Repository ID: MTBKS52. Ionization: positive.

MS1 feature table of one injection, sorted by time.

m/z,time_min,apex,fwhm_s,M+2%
646.618,15.59,4.4e1,4,-
674.656,15.59,4.2e1,16,-
579.570,15.59,3.7e1,5,-
591.564,15.59,3.6e1,4,-
652.673,15.59,3.5e1,5,-
658.624,15.59,3.2e1,6,-
599.421,15.59,2.6e1,4,-
596.604,15.59,5.3e1,10,-
635.621,15.59,3.4e1,5,-
689.676,15.59,2.2e1,3,-
455.271,15.59,1.7e1,3,-
136.025,15.59,1.2e1,10,-
245.881,15.60,3.3e1,3,-
607.598,15.60,3.2e1,4,-
702.701,15.60,2.6e1,6,-
932.637,15.60,2.2e1,5,-
484.486,15.60,2.1e1,5,-
701.671,15.60,1.7e1,7,-
102.127,15.60,1.6e1,13,-
147.939,15.60,1.2e1,3,-
550.537,15.61,6.3e1,14,-
617.420,15.61,3.6e1,7,-
496.484,15.61,3.1e1,12,-
521.477,15.61,2.0e1,7,-
699.662,15.61,1.9e1,2,-
604.587,15.62,6.2e1,3,-
645.619,15.62,2.7e1,11,-
675.664,15.62,2.5e1,5,-
480.456,15.62,2.2e1,5,-
229.143,15.62,1.7e1,6,-
540.552,15.63,5.5e1,6,-
548.517,15.63,5.5e1,17,-
624.639,15.63,5.0e1,14,-
574.530,15.63,4.1e1,6,-
704.705,15.63,3.0e1,5,-
555.570,15.63,2.6e1,8,-
718.711,15.63,2.5e1,9,-
706.710,15.63,2.4e1,4,-
103.959,15.63,2.2e1,25,-
601.559,15.63,2.1e1,8,-
138.978,15.63,1.8e1,13,-
703.698,15.63,1.6e1,5,-
545.471,15.63,1.1e1,7,-
568.581,15.64,5.4e1,7,-
626.636,15.64,3.6e1,4,-
245.877,15.64,2.7e1,4,-
927.256,15.64,2.0e1,4,-
571.488,15.64,1.6e1,5,-
705.697,15.64,1.4e1,3,-
117.962,15.64,1.3e1,4,-
526.529,15.64,4.3e1,12,-
628.585,15.64,3.5e1,13,-
284.913,15.64,2.5e1,4,-
839.500,15.64,1.9e1,7,-
518.475,15.64,1.7e1,3,-
599.534,15.64,1.4e1,3,-
516.449,15.64,1.3e1,10,-
508.488,15.65,3.6e1,8,-
182.968,15.65,3.4e1,6,-
563.537,15.65,3.1e1,4,-
663.657,15.65,3.1e1,9,-
730.721,15.65,1.6e1,4,-
486.496,15.65,1.4e1,3,-
754.717,15.65,1.2e1,4,-
534.498,15.66,5.0e1,9,-
595.594,15.66,3.6e1,5,-
572.524,15.66,3.5e1,9,-
601.539,15.66,2.3e1,7,-
613.541,15.66,1.8e1,6,-
927.234,15.66,1.7e1,3,-
928.256,15.66,1.7e1,6,-
515.365,15.66,1.6e1,6,-
733.728,15.66,1.1e1,5,-
406.329,15.67,5.5e1,5,-
338.341,15.67,5.2e1,8,-
660.639,15.67,4.9e1,11,-
567.567,15.67,3.7e1,10,-
614.559,15.67,3.7e1,17,-
644.615,15.67,3.7e1,8,-
635.633,15.67,3.4e1,7,-
494.460,15.67,3.2e1,3,-
546.504,15.67,3.2e1,20,-
617.588,15.67,3.0e1,7,-
720.706,15.67,2.8e1,8,-
654.595,15.67,2.5e1,3,-
245.882,15.67,2.0e1,4,-
653.670,15.67,2.0e1,5,-
585.627,15.67,1.5e1,8,-
571.390,15.68,3.6e1,5,-
661.636,15.68,3.5e1,11,-
665.661,15.68,3.4e1,5,-
593.587,15.68,3.1e1,8,-
556.574,15.68,3.1e1,4,-
583.603,15.68,2.8e1,4,-
384.353,15.68,2.1e1,6,-
933.639,15.68,1.9e1,12,-
256.921,15.68,1.5e1,4,-
669.615,15.68,1.3e1,6,-
530.474,15.68,1.3e1,4,-
551.537,15.69,3.8e1,4,-
413.269,15.69,2.3e1,3,-
527.533,15.69,2.1e1,3,-
509.490,15.69,2.1e1,8,-
470.466,15.69,2.1e1,9,-
698.649,15.69,2.0e1,7,-
693.712,15.69,1.6e1,7,-
497.489,15.69,1.4e1,7,-
766.475,15.69,1.1e1,4,-
522.503,15.70,4.6e1,11,-
642.584,15.70,4.0e1,4,-
563.528,15.70,3.3e1,7,-
565.549,15.70,3.3e1,7,-
284.907,15.70,2.3e1,6,-
625.646,15.70,2.3e1,7,-
500.510,15.70,1.9e1,12,-
658.626,15.70,4.3e1,10,-
535.500,15.70,2.8e1,9,-
223.987,15.70,2.6e1,5,-
626.654,15.70,2.4e1,6,-
710.666,15.70,2.2e1,4,-
427.290,15.70,2.0e1,3,-
101.010,15.70,1.9e1,9,-
547.496,15.70,1.8e1,6,-
102.126,15.70,1.7e1,6,-
579.574,15.71,3.9e1,4,-
551.530,15.71,3.4e1,11,-
569.584,15.71,2.8e1,11,-
575.539,15.71,2.7e1,10,-
525.523,15.71,2.6e1,17,-
558.504,15.71,2.6e1,6,-
273.163,15.71,1.9e1,9,-
650.655,15.72,5.6e1,7,-
638.653,15.72,4.6e1,15,-
672.643,15.72,4.1e1,12,-
670.624,15.72,3.5e1,3,-
633.614,15.72,3.4e1,10,-
626.557,15.72,2.4e1,4,-
544.492,15.72,1.8e1,4,-
513.514,15.72,1.7e1,8,-
618.601,15.73,6.3e1,4,-
684.646,15.73,2.4e1,4,-
668.614,15.73,2.0e1,3,-
861.465,15.73,1.5e1,5,-
559.381,15.73,1.3e1,8,-
574.537,15.74,4.4e1,5,-
605.574,15.74,3.8e1,8,-
672.631,15.74,3.7e1,7,-
584.604,15.74,3.5e1,9,-
555.563,15.74,2.9e1,7,-
655.613,15.74,1.7e1,4,-
691.701,15.74,1.7e1,4,-
939.607,15.74,1.7e1,3,-
494.813,15.74,1.1e1,4,-
621.612,15.75,3.3e1,4,-
586.534,15.75,3.3e1,18,-
542.563,15.75,2.9e1,9,-
541.551,15.75,2.6e1,7,-
573.517,15.75,2.5e1,5,-
539.546,15.75,2.5e1,5,-
701.680,15.75,1.5e1,5,-
571.595,15.75,1.4e1,5,-
560.516,15.75,4.3e1,5,-
765.479,15.75,2.3e1,6,-
484.489,15.75,2.1e1,7,-
650.662,15.76,5.7e1,5,-
551.539,15.76,4.4e1,7,-
700.663,15.76,2.6e1,6,-
521.488,15.76,1.8e1,5,-
639.556,15.76,1.6e1,4,-
507.267,15.76,1.4e1,8,-
721.750,15.76,1.3e1,4,-
758.563,15.76,1.2e1,5,-
588.554,15.77,5.6e1,8,-
593.573,15.77,4.3e1,3,-
498.502,15.77,3.1e1,20,-
568.451,15.77,2.2e1,7,-
654.595,15.77,1.9e1,4,-
561.508,15.77,1.8e1,5,-
559.489,15.77,1.6e1,4,-
621.435,15.77,1.6e1,5,-
585.507,15.77,1.5e1,5,-
570.476,15.77,1.4e1,5,-
414.270,15.77,1.4e1,5,-
100.963,15.77,1.2e1,4,-
662.651,15.78,5.4e1,18,-
397.214,15.78,3.8e1,5,-
631.593,15.78,3.1e1,13,-
549.511,15.78,3.0e1,8,-
705.690,15.78,2.5e1,3,-
601.556,15.78,2.5e1,4,-
532.487,15.78,2.3e1,8,-
514.536,15.78,2.0e1,3,-
301.151,15.78,1.5e1,3,-
624.638,15.79,5.8e1,11,-
602.565,15.79,4.9e1,17,-
510.504,15.79,4.4e1,12,-
600.543,15.79,3.4e1,6,-
544.484,15.79,2.1e1,4,-
528.537,15.79,1.7e1,5,-
1167.701,15.79,1.2e1,5,-
529.368,15.80,5.1e1,6,-
140.996,15.80,5.1e1,4,-
644.604,15.80,4.6e1,9,-
664.681,15.80,4.2e1,8,-
649.640,15.80,3.9e1,7,-
560.522,15.80,3.8e1,5,-
637.634,15.80,3.7e1,5,-
765.488,15.80,2.4e1,4,-
928.254,15.80,1.4e1,5,-
481.405,15.80,1.2e1,5,-
149.026,15.80,1.2e1,4,-
676.668,15.81,4.3e1,6,-
663.652,15.81,4.2e1,3,-
534.506,15.81,3.9e1,6,-
186.979,15.81,3.5e1,6,-
525.512,15.81,3.0e1,3,-
146.982,15.81,2.7e1,13,-
587.533,15.81,1.9e1,5,-
138.980,15.81,1.7e1,14,-
129.985,15.81,1.4e1,4,-
136.025,15.81,1.1e1,4,-
576.543,15.81,6.1e1,6,-
618.591,15.81,5.8e1,14,-
522.503,15.81,5.1e1,22,-
656.603,15.81,3.0e1,8,-
661.645,15.81,2.9e1,6,-
450.375,15.81,2.0e1,4,-
728.693,15.81,1.9e1,8,-
182.187,15.81,1.7e1,7,-
732.732,15.81,1.5e1,5,-
621.615,15.82,4.2e1,8,-
520.482,15.82,3.1e1,7,-
718.706,15.82,2.7e1,3,-
556.572,15.82,2.6e1,4,-
570.595,15.82,2.5e1,7,-
726.682,15.82,2.3e1,7,-
509.485,15.82,2.2e1,5,-
521.498,15.82,1.9e1,3,-
284.914,15.82,1.8e1,6,-
599.532,15.82,1.8e1,4,-
504.456,15.82,1.5e1,5,-
756.725,15.82,1.1e1,5,-
338.344,15.83,3.3e1,15,-
617.582,15.83,3.2e1,9,-
528.556,15.83,1.7e1,5,-
610.622,15.84,5.8e1,10,-
708.701,15.84,2.7e1,5,-
615.572,15.84,2.4e1,8,-
701.676,15.84,2.1e1,4,-
115.967,15.84,1.8e1,5,-
158.966,15.84,1.5e1,4,-
543.564,15.84,1.3e1,5,-
537.523,15.85,2.8e1,9,-
601.542,15.85,2.3e1,4,-
533.487,15.85,2.1e1,9,-
124.087,15.85,1.2e1,7,-
633.612,15.86,5.0e1,12,-
182.965,15.86,3.7e1,14,-
518.469,15.86,2.7e1,10,-
506.472,15.86,2.3e1,6,-
684.638,15.86,2.3e1,6,-
744.736,15.86,2.2e1,5,-
722.739,15.86,1.8e1,4,-
391.285,15.86,1.6e1,13,-
697.666,15.86,1.1e1,3,-
485.346,15.86,6.1e1,10,-
638.647,15.86,6.0e1,10,-
711.468,15.86,4.3e1,4,-
686.658,15.86,4.1e1,9,-
553.555,15.86,3.3e1,12,-
700.674,15.86,3.0e1,7,-
677.670,15.86,2.7e1,6,-
506.483,15.86,2.5e1,4,-
712.488,15.86,1.7e1,3,-
490.453,15.86,1.5e1,5,-
470.476,15.86,1.4e1,5,-
766.473,15.86,1.1e1,5,-
650.649,15.87,6.0e1,5,-
144.985,15.87,6.0e1,8,-
664.670,15.87,5.3e1,20,-
526.533,15.87,5.1e1,18,-
591.571,15.87,4.5e1,10,-
619.601,15.87,3.6e1,5,-
533.494,15.87,1.9e1,5,-
548.525,15.88,5.8e1,3,-
591.560,15.88,4.3e1,5,-
534.497,15.88,4.1e1,8,-
539.535,15.88,3.0e1,12,-
523.493,15.88,2.7e1,9,-
691.678,15.88,2.5e1,7,-
544.480,15.88,2.3e1,3,-
103.957,15.88,2.3e1,23,-
486.355,15.88,1.5e1,7,-
524.522,15.89,4.8e1,5,-
574.534,15.89,4.2e1,5,-
647.625,15.89,3.8e1,11,-
651.644,15.89,3.1e1,4,-
720.724,15.89,2.8e1,5,-
766.740,15.89,1.2e1,4,-
540.550,15.90,5.8e1,9,-
674.650,15.90,4.9e1,9,-
652.659,15.90,4.8e1,4,-
581.591,15.90,4.3e1,9,-
642.595,15.90,3.9e1,7,-
512.512,15.90,3.6e1,4,-
647.615,15.90,3.4e1,4,-
657.615,15.90,2.3e1,3,-
737.475,15.90,1.9e1,4,-
927.239,15.90,1.8e1,3,-
734.745,15.90,1.6e1,5,-
711.655,15.90,1.5e1,5,-
540.544,15.91,6.0e1,6,-
610.614,15.91,5.7e1,6,-
607.599,15.91,4.7e1,14,-
140.996,15.91,4.4e1,20,-
243.888,15.91,3.8e1,17,-
658.618,15.91,3.7e1,3,-
614.557,15.91,3.6e1,5,-
569.580,15.91,3.1e1,6,-
639.670,15.91,2.8e1,3,-
549.511,15.91,2.6e1,3,-
129.986,15.91,1.8e1,3,-
468.451,15.91,1.5e1,8,-
646.628,15.91,6.3e1,19,-
581.580,15.91,5.3e1,10,-
595.591,15.91,4.3e1,4,-
663.667,15.91,3.4e1,9,-
611.629,15.91,3.1e1,6,-
338.338,15.91,2.8e1,7,-
665.671,15.91,2.8e1,4,-
142.990,15.91,1.8e1,12,-
861.478,15.91,1.7e1,5,-
938.588,15.91,1.7e1,6,-
470.467,15.91,1.3e1,4,-
143.962,15.92,5.2e1,3,-
141.983,15.92,4.1e1,7,-
623.638,15.92,3.8e1,5,-
525.528,15.92,2.9e1,2,-
145.957,15.92,2.4e1,4,-
587.532,15.92,2.1e1,4,-
699.652,15.92,1.8e1,6,-
149.026,15.92,1.2e1,4,-
524.517,15.93,5.6e1,4,-
609.604,15.93,3.8e1,4,-
563.534,15.93,3.7e1,21,-
690.696,15.93,3.6e1,4,-
542.559,15.93,3.2e1,9,-
718.717,15.93,3.1e1,8,-
670.626,15.93,3.1e1,5,-
354.370,15.93,3.0e1,6,-
427.302,15.93,2.8e1,4,-
100.963,15.93,1.1e1,4,-
479.434,15.93,1.1e1,4,-
536.517,15.94,6.3e1,15,-
597.611,15.94,3.2e1,16,-
714.681,15.94,3.0e1,10,-
813.515,15.95,6.0e1,6,-
510.498,15.95,4.7e1,15,-
666.685,15.95,4.7e1,4,-
413.270,15.95,3.6e1,6,-
520.489,15.95,2.9e1,8,-
450.384,15.95,2.3e1,8,-
598.512,15.95,2.1e1,3,-
726.690,15.95,1.9e1,6,-
513.522,15.95,1.8e1,3,-
545.473,15.95,1.4e1,7,-
567.569,15.96,4.4e1,3,-
586.531,15.96,3.0e1,9,-
657.600,15.96,2.7e1,4,-
556.579,15.96,2.6e1,4,-
732.744,15.96,2.2e1,6,-
523.506,15.96,2.1e1,3,-
504.450,15.96,2.0e1,5,-
541.553,15.96,1.9e1,5,-
406.344,15.96,1.4e1,5,-
560.514,15.97,4.5e1,19,-
649.642,15.97,3.6e1,8,-
589.546,15.97,3.2e1,13,-
555.566,15.97,3.0e1,10,-
549.522,15.97,2.6e1,4,-
628.578,15.97,4.3e1,4,-
539.532,15.97,3.3e1,13,-
629.576,15.97,3.0e1,10,-
712.672,15.97,2.5e1,3,-
724.690,15.97,2.0e1,4,-
101.506,15.97,1.4e1,4,-
602.567,15.98,5.5e1,12,-
574.528,15.98,4.7e1,11,-
508.486,15.98,4.4e1,10,-
672.644,15.98,4.3e1,4,-
494.456,15.98,2.5e1,3,-
643.585,15.98,2.4e1,4,-
158.967,15.98,2.2e1,10,-
568.450,15.98,1.7e1,4,-
524.512,15.99,5.3e1,4,-
702.695,15.99,4.1e1,3,-
537.508,15.99,3.5e1,6,-
716.706,15.99,2.8e1,6,-
617.431,15.99,2.3e1,11,-
399.273,15.99,1.1e1,5,-
